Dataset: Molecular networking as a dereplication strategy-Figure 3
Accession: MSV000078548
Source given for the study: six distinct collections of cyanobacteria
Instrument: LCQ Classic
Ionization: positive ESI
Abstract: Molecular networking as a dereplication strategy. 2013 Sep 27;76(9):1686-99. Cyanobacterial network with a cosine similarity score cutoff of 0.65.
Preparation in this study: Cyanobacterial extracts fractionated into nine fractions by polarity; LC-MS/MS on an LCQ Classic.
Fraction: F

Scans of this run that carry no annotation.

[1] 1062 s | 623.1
(207.2, 41%)|(249.0, 22%)|(256.2, 22%)|(257.1, 19%)|(269.0, 24%)|
(341.1, 26%)|(369.1, 18%)|(442.9, 33%)|(530.9, 53%)|(543.1, 23%)|
(545.2, 21%)|(563.1, 100%)|(605.3, 61%)|(622.8, 19%)

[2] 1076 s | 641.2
(220.9, 11%)|(286.9, 11%)|(380.4, 12%)|(395.0, 14%)|(433.3, 11%)|
(507.2, 10%)|(514.6, 10%)|(545.1, 18%)|(549.0, 100%)|(563.2, 19%)|
(568.1, 10%)|(581.3, 12%)|(594.5, 15%)|(623.1, 43%)

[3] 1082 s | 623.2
(329.2, 21%)|(353.4, 13%)|(354.4, 22%)|(368.8, 13%)|(401.2, 15%)|
(435.2, 22%)|(464.9, 18%)|(471.0, 37%)|(507.4, 12%)|(531.2, 31%)|
(549.2, 28%)|(563.2, 100%)|(577.9, 15%)|(623.2, 38%)

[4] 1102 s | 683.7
(245.4, 9%)|(266.7, 7%)|(284.6, 10%)|(321.4, 12%)|(354.8, 9%)|
(358.4, 68%)|(380.0, 12%)|(381.3, 45%)|(406.7, 8%)|(428.7, 100%)|
(479.3, 14%)|(545.1, 7%)|(616.3, 10%)|(665.2, 8%)

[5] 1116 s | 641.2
(227.2, 18%)|(246.9, 26%)|(259.2, 24%)|(265.0, 14%)|(341.0, 28%)|
(379.1, 22%)|(482.9, 21%)|(486.8, 29%)|(549.3, 100%)|(560.7, 26%)|
(563.2, 26%)|(581.3, 16%)|(623.3, 54%)|(641.3, 52%)

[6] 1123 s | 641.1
(224.9, 14%)|(233.3, 15%)|(236.8, 19%)|(257.1, 31%)|(355.0, 20%)|
(389.2, 15%)|(497.9, 16%)|(515.2, 37%)|(545.2, 49%)|(549.2, 29%)|
(581.0, 31%)|(623.1, 100%)|(624.0, 22%)|(641.4, 31%)

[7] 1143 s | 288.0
(87.8, 8%)|(117.0, 61%)|(130.9, 30%)|(172.9, 100%)|(174.9, 3%)|
(218.0, 3%)|(288.1, 51%)

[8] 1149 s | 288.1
(87.8, 9%)|(117.0, 59%)|(130.9, 30%)|(172.8, 100%)|(174.9, 5%)|
(288.1, 47%)

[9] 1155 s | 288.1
(87.9, 6%)|(117.0, 56%)|(130.9, 25%)|(172.8, 100%)|(174.9, 4%)|
(288.1, 45%)

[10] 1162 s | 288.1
(87.8, 10%)|(117.0, 66%)|(131.0, 31%)|(172.2, 11%)|(172.8, 100%)|
(173.9, 9%)|(288.1, 50%)

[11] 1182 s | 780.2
(240.5, 48%)|(276.6, 23%)|(304.9, 30%)|(326.6, 56%)|(344.9, 93%)|
(390.8, 100%)|(417.0, 28%)|(430.8, 71%)|(476.8, 29%)|(516.8, 32%)|
(562.8, 29%)|(648.7, 56%)|(656.5, 24%)|(660.1, 33%)

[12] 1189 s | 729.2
(246.6, 24%)|(313.4, 46%)|(355.9, 93%)|(361.9, 35%)|(400.5, 39%)|
(405.6, 34%)|(457.7, 34%)|(484.0, 25%)|(524.6, 100%)|(574.9, 93%)|
(592.4, 54%)|(666.4, 29%)|(671.2, 22%)|(690.8, 26%)
